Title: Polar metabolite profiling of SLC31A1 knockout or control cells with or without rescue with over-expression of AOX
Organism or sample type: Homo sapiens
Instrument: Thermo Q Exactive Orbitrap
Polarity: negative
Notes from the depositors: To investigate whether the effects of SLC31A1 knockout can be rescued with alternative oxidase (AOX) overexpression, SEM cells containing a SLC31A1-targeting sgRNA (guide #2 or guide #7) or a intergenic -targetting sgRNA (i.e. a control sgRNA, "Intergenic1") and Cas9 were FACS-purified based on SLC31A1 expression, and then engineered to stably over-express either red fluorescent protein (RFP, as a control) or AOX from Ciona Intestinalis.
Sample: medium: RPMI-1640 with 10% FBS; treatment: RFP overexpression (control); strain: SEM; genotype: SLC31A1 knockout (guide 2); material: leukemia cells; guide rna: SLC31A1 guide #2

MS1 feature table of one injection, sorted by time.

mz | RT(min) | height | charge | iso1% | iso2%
154.996 | 11.08 | 1.2e5 | - | - | -
134.025 | 11.08 | 7.2e4 | - | - | -
263.022 | 11.10 | 2.9e5 | - | - | -
468.067 | 11.10 | 1.7e5 | - | - | -
334.011 | 11.11 | 1.3e6 | - | - | -
303.084 | 11.11 | 3.4e5 | - | - | -
246.990 | 11.11 | 3.3e5 | 1 | 11 | -
184.986 | 11.11 | 1.9e5 | - | - | -
154.003 | 11.11 | 1.9e5 | - | - | -
245.994 | 11.11 | 1.0e5 | - | - | -
143.072 | 11.11 | 1.0e5 | - | - | -
159.030 | 11.11 | 9.1e4 | - | - | -
198.060 | 11.13 | 1.0e5 | - | - | -
295.031 | 11.13 | 9.8e4 | - | - | -
150.002 | 11.13 | 9.0e4 | - | - | -
154.048 | 11.13 | 7.7e4 | - | - | -
129.092 | 11.13 | 7.6e4 | - | - | -
149.009 | 11.16 | 7.0e5 | - | - | -
343.031 | 11.16 | 3.9e5 | - | - | -
291.017 | 11.16 | 2.7e5 | - | - | -
235.046 | 11.16 | 2.1e5 | - | - | -
365.018 | 11.16 | 1.8e5 | - | - | -
239.004 | 11.16 | 1.1e5 | - | - | -
197.977 | 11.18 | 2.2e5 | - | - | -
154.003 | 11.18 | 1.7e5 | - | - | -
197.912 | 11.18 | 9.6e4 | - | - | -
231.051 | 11.18 | 9.3e4 | - | - | -
322.046 | 11.18 | 8.4e4 | - | - | -
170.010 | 11.18 | 7.5e4 | - | - | -
264.073 | 11.20 | 8.1e4 | - | - | -
89.024 | 11.21 | 1.5e6 | - | - | -
171.139 | 11.21 | 1.2e5 | - | - | -
610.036 | 11.21 | 1.0e5 | 1 | 11 | -
523.074 | 11.21 | 7.2e4 | - | - | -
87.045 | 11.21 | 7.2e4 | - | - | -
265.057 | 11.24 | 3.0e5 | 1 | 12 | -
365.037 | 11.24 | 2.6e5 | - | - | -
168.981 | 11.24 | 2.1e5 | - | - | -
395.028 | 11.24 | 1.9e5 | - | - | -
422.038 | 11.24 | 1.5e5 | - | - | -
135.073 | 11.24 | 1.3e5 | - | - | -
166.055 | 11.24 | 1.2e5 | - | - | -
336.077 | 11.24 | 1.0e5 | - | - | -
439.074 | 11.24 | 1.0e5 | 1 | 34 | -
249.062 | 11.24 | 9.7e4 | - | - | -
292.068 | 11.24 | 8.5e4 | - | - | -
188.020 | 11.24 | 8.1e4 | - | - | -
177.041 | 11.24 | 7.8e4 | - | - | -
290.021 | 11.24 | 7.3e4 | - | - | -
483.044 | 11.26 | 5.2e5 | 1 | 21 | -
291.053 | 11.26 | 1.5e5 | - | - | -
426.070 | 11.26 | 1.5e5 | - | - | -
482.047 | 11.26 | 1.3e5 | - | - | -
108.004 | 11.26 | 3.8e5 | - | - | -
197.996 | 11.26 | 2.7e5 | - | - | -
495.044 | 11.26 | 1.4e5 | - | - | -
100.987 | 11.26 | 1.1e5 | - | - | -
185.987 | 11.26 | 1.0e5 | - | - | -
285.026 | 11.29 | 6.0e5 | 1 | 14 | -
119.035 | 11.29 | 1.3e5 | - | - | -
154.048 | 11.29 | 7.9e4 | - | - | -
134.047 | 11.29 | 7.8e4 | - | - | -
424.043 | 11.31 | 8.0e5 | - | - | -
87.009 | 11.31 | 7.3e5 | - | - | -
337.023 | 11.31 | 5.8e5 | - | - | -
305.052 | 11.31 | 4.7e5 | - | - | -
193.036 | 11.31 | 4.5e5 | - | - | -
112.988 | 11.31 | 2.9e5 | - | - | -
295.068 | 11.31 | 1.9e5 | - | - | -
381.079 | 11.31 | 1.7e5 | - | - | -
336.026 | 11.31 | 1.4e5 | - | - | -
127.999 | 11.31 | 1.4e5 | - | - | -
391.053 | 11.31 | 1.3e5 | - | - | -
440.999 | 11.31 | 1.1e5 | - | - | -
241.036 | 11.31 | 1.1e5 | - | - | -
484.064 | 11.31 | 1.1e5 | - | - | -
643.120 | 11.31 | 8.5e4 | - | - | -
179.020 | 11.31 | 7.9e4 | - | - | -
158.010 | 11.31 | 7.7e4 | - | - | -
153.019 | 11.31 | 7.4e4 | - | - | -
485.060 | 11.33 | 4.2e5 | 1 | 23 | 4
439.034 | 11.33 | 1.6e5 | - | - | -
371.539 | 11.33 | 7.8e4 | - | - | -
381.049 | 11.34 | 9.3e5 | 1 | 14 | -
99.009 | 11.34 | 7.4e5 | - | - | -
301.021 | 11.34 | 3.2e5 | - | - | -
245.031 | 11.34 | 2.5e5 | 1 | 19 | -
410.103 | 11.34 | 2.3e5 | 1 | 33 | -
154.997 | 11.34 | 1.8e5 | - | - | -
338.967 | 11.34 | 1.5e5 | - | - | -
177.030 | 11.34 | 1.2e5 | - | - | -
497.059 | 11.34 | 1.1e5 | - | - | -
744.087 | 11.34 | 1.1e5 | - | - | -
148.033 | 11.34 | 8.5e4 | - | - | -
429.059 | 11.34 | 7.8e4 | - | - | -
88.985 | 11.36 | 3.8e5 | - | - | -
165.046 | 11.36 | 1.7e5 | - | - | -
417.052 | 11.36 | 1.4e5 | - | - | -
439.023 | 11.36 | 1.1e5 | - | - | -
209.040 | 11.36 | 9.7e4 | - | - | -
419.068 | 11.36 | 8.0e4 | - | - | -
151.051 | 11.36 | 7.6e4 | - | - | -
304.996 | 11.39 | 1.0e6 | 1 | 11 | -
100.988 | 11.39 | 7.4e5 | - | - | -
426.058 | 11.39 | 6.1e5 | - | - | -
362.085 | 11.39 | 4.3e5 | - | - | -
428.058 | 11.39 | 3.7e5 | - | - | -
304.000 | 11.39 | 2.9e5 | - | - | -
380.053 | 11.39 | 2.8e5 | - | - | -
233.011 | 11.39 | 2.6e5 | - | - | -
365.018 | 11.39 | 1.9e5 | - | - | -
245.011 | 11.39 | 1.8e5 | - | - | -
309.017 | 11.39 | 1.7e5 | - | - | -
443.014 | 11.39 | 1.6e5 | - | - | -
254.992 | 11.39 | 1.6e5 | - | - | -
467.086 | 11.39 | 1.3e5 | - | - | -
201.041 | 11.39 | 1.3e5 | - | - | -
461.094 | 11.39 | 1.2e5 | 1 | 33 | -
174.041 | 11.39 | 1.2e5 | - | - | -
531.033 | 11.39 | 9.7e4 | - | - | -
262.026 | 11.39 | 9.4e4 | - | - | -
399.058 | 11.39 | 9.2e4 | 1 | 37 | -
283.068 | 11.39 | 7.4e4 | - | - | -
128.968 | 11.41 | 7.9e5 | 1 | 12 | 18
290.948 | 11.41 | 5.2e5 | - | - | -
132.995 | 11.41 | 3.9e5 | - | - | -
88.966 | 11.41 | 2.7e5 | - | - | -
200.953 | 11.41 | 2.6e5 | - | - | -
165.048 | 11.41 | 2.0e5 | - | - | -
161.027 | 11.41 | 1.9e5 | - | - | -
200.966 | 11.41 | 1.9e5 | - | - | -
410.991 | 11.41 | 1.7e5 | - | - | -
165.035 | 11.41 | 1.5e5 | - | - | -
318.980 | 11.41 | 1.0e5 | - | - | -
201.052 | 11.41 | 9.6e4 | - | - | -
88.979 | 11.41 | 9.0e4 | - | - | -
165.097 | 11.41 | 8.7e4 | - | - | -
320.995 | 11.41 | 8.6e4 | - | - | -
651.077 | 11.41 | 8.4e4 | 1 | 29 | -
273.062 | 11.41 | 8.0e4 | - | - | -
259.023 | 11.41 | 7.4e4 | - | - | -
257.982 | 11.43 | 9.3e4 | - | - | -
306.016 | 11.44 | 1.5e6 | - | - | -
263.022 | 11.44 | 4.1e5 | 1 | 11 | -
441.051 | 11.44 | 3.7e5 | - | - | -
322.971 | 11.44 | 3.6e5 | 1 | 16 | -
321.009 | 11.44 | 2.7e5 | - | - | -
235.027 | 11.44 | 2.7e5 | - | - | -
345.059 | 11.44 | 2.5e5 | - | - | -
204.980 | 11.44 | 2.5e5 | - | - | -
340.983 | 11.44 | 2.3e5 | 1 | 9 | -
215.056 | 11.44 | 2.2e5 | - | - | -
418.960 | 11.44 | 2.1e5 | 1 | 19 | -
202.942 | 11.44 | 1.5e5 | - | - | -
261.006 | 11.44 | 1.3e5 | - | - | -
273.006 | 11.44 | 1.3e5 | - | - | -
149.955 | 11.44 | 1.2e5 | - | - | -
375.058 | 11.44 | 1.0e5 | - | - | -
226.932 | 11.44 | 9.8e4 | - | - | -
376.895 | 11.44 | 9.8e4 | - | - | -
232.015 | 11.44 | 8.8e4 | - | - | -
278.016 | 11.44 | 7.5e4 | - | - | -
203.984 | 11.44 | 7.2e4 | - | - | -
296.026 | 11.46 | 7.5e4 | - | - | -
221.939 | 11.47 | 2.4e5 | - | - | -
277.018 | 11.47 | 1.6e5 | - | - | -
137.036 | 11.47 | 9.7e4 | - | - | -
291.950 | 11.47 | 9.6e4 | - | - | -
171.067 | 11.47 | 8.1e4 | - | - | -
424.055 | 11.47 | 7.7e4 | - | - | -
402.926 | 11.47 | 7.2e4 | - | - | -
110.970 | 11.49 | 2.6e5 | - | - | -
154.947 | 11.49 | 1.4e5 | - | - | -
155.035 | 11.49 | 1.4e5 | - | - | -
310.050 | 11.49 | 1.1e5 | - | - | -
357.047 | 11.49 | 9.3e4 | - | - | -
364.053 | 11.51 | 1.5e5 | - | - | -
259.008 | 11.51 | 7.5e4 | - | - | -
165.048 | 11.52 | 1.8e5 | - | - | -
186.965 | 11.52 | 1.6e5 | - | - | -
305.063 | 11.52 | 1.3e5 | - | - | -
88.992 | 11.52 | 1.2e5 | - | - | -
146.025 | 11.52 | 1.1e5 | - | - | -
112.999 | 11.52 | 8.9e4 | - | - | -
88.982 | 11.52 | 8.1e4 | - | - | -
153.019 | 11.52 | 8.0e4 | - | - | -
203.020 | 11.54 | 1.0e6 | 1 | 8 | -
204.999 | 11.54 | 6.0e5 | - | - | -
409.044 | 11.54 | 3.8e5 | - | - | -
336.058 | 11.54 | 1.8e5 | 1 | 25 | -
269.015 | 11.54 | 1.0e5 | - | - | -
538.085 | 11.54 | 9.8e4 | - | - | -
408.047 | 11.54 | 9.8e4 | - | - | -
411.079 | 11.54 | 7.4e4 | - | - | -
588.077 | 11.56 | 1.2e5 | 1 | 28 | -
235.010 | 11.57 | 1.5e5 | - | - | -
611.151 | 11.57 | 1.2e5 | - | - | -
198.060 | 11.57 | 1.1e5 | - | - | -
118.030 | 11.57 | 1.0e5 | - | - | -
154.048 | 11.57 | 8.5e4 | - | - | -
